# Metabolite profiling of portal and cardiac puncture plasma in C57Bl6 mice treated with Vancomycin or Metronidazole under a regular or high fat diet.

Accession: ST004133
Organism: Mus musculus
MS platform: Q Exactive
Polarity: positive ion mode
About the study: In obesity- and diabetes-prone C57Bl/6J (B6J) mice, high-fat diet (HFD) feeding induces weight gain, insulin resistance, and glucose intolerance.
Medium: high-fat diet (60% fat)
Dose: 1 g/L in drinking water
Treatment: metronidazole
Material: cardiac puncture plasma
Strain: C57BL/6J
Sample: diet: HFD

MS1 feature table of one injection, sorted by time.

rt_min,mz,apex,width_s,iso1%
1.53,776.225,5.2e5,4,77
1.53,658.536,4.8e5,5,50
1.53,610.179,4.2e5,4,52
1.53,682.481,2.8e5,5,-
1.53,699.607,2.1e5,4,-
1.54,219.173,4.5e5,5,19
1.54,660.551,3.3e5,5,44
1.54,516.425,2.7e5,5,-
1.54,339.287,2.0e5,5,29
1.54,337.271,1.7e5,5,-
1.54,680.474,2.3e6,5,48
1.54,536.162,5.8e5,4,54
1.54,698.602,3.2e5,5,-
1.54,636.551,3.1e5,5,56
1.54,638.567,2.0e5,4,41
1.55,702.207,8.3e5,4,62
1.55,638.332,6.4e5,4,39
1.55,634.536,2.8e5,5,47
1.56,628.189,1.0e6,4,53
1.56,621.305,4.5e5,5,-
1.56,683.360,2.1e5,4,-
1.57,447.344,6.1e5,5,28
1.57,488.392,3.0e5,6,-
1.58,391.281,2.4e6,4,27
1.58,371.313,1.5e6,4,25
1.58,371.098,1.4e6,4,29
1.58,419.313,9.7e5,4,27
1.58,554.172,9.2e5,3,49
1.58,149.023,8.4e5,6,-
1.58,682.357,5.4e5,4,-
1.58,388.339,3.1e5,4,30
1.58,423.344,1.9e5,5,34
1.58,531.271,1.3e6,4,36
1.58,363.250,6.7e5,4,24
1.58,393.203,4.6e5,4,-
1.58,409.181,2.8e5,4,-
1.58,468.387,1.9e5,2,-
1.59,548.298,1.0e6,4,38
1.59,223.062,6.5e5,4,-
1.59,445.117,2.5e5,4,48
1.59,688.493,1.8e5,4,46
1.59,72.701,3.8e5,5,-
1.59,463.128,3.6e5,4,41
1.59,72.700,2.0e5,4,-
1.60,377.226,5.4e5,4,22
1.60,297.080,3.9e5,4,19
1.60,461.396,2.3e5,5,-
1.60,480.154,2.2e5,3,37
1.60,475.376,3.0e5,5,34
1.60,632.431,2.3e5,5,-
1.60,469.363,1.9e5,3,-
1.60,460.360,4.7e5,4,-
1.60,353.118,3.8e5,4,20
1.60,732.483,2.9e5,4,-
1.60,474.376,2.7e5,5,-
1.60,745.511,2.4e5,4,-
1.60,405.370,2.4e5,5,27
1.60,572.412,2.2e5,4,32
1.60,502.407,2.0e5,4,33
1.60,646.447,1.8e5,4,33
1.60,313.271,1.7e5,7,-
1.61,172.114,2.4e6,5,10
1.61,558.396,9.7e5,4,-
1.61,544.382,8.1e5,4,-
1.61,420.329,7.7e5,4,26
1.61,279.230,7.0e5,6,22
1.61,446.345,4.5e5,4,-
1.61,746.498,2.4e5,4,49
1.61,447.381,2.1e5,4,-
1.62,431.349,4.6e5,4,-
1.62,437.285,2.6e5,3,-
1.62,429.320,2.5e5,4,-
1.62,788.280,2.2e5,3,46
1.62,501.375,2.1e5,3,-
1.62,492.423,1.9e5,3,-
1.62,415.303,2.2e6,3,21
1.62,227.199,6.9e5,5,-
1.62,281.245,5.0e5,6,-
1.62,545.385,2.7e5,4,-
1.62,313.141,2.3e5,3,-
1.62,205.085,2.1e5,3,-
1.62,469.386,1.9e5,5,-
1.62,444.329,1.8e5,5,-
1.62,458.344,1.8e5,3,-
1.63,432.329,2.9e6,3,24
1.63,718.467,1.8e6,4,45
1.63,299.256,8.2e5,5,17
1.63,556.271,7.4e5,3,29
1.63,413.287,6.3e5,3,22
1.63,204.086,6.1e5,5,-
1.63,518.367,5.5e5,5,-
1.63,397.292,5.0e5,3,27
1.63,512.283,5.0e5,2,32
1.63,401.287,4.0e5,4,-
1.63,668.250,3.6e5,3,33
1.63,518.402,3.6e5,4,-
1.63,559.399,3.3e5,4,-
1.63,517.354,3.1e5,3,-
1.63,477.391,2.9e5,5,34
1.63,345.254,2.5e5,3,36
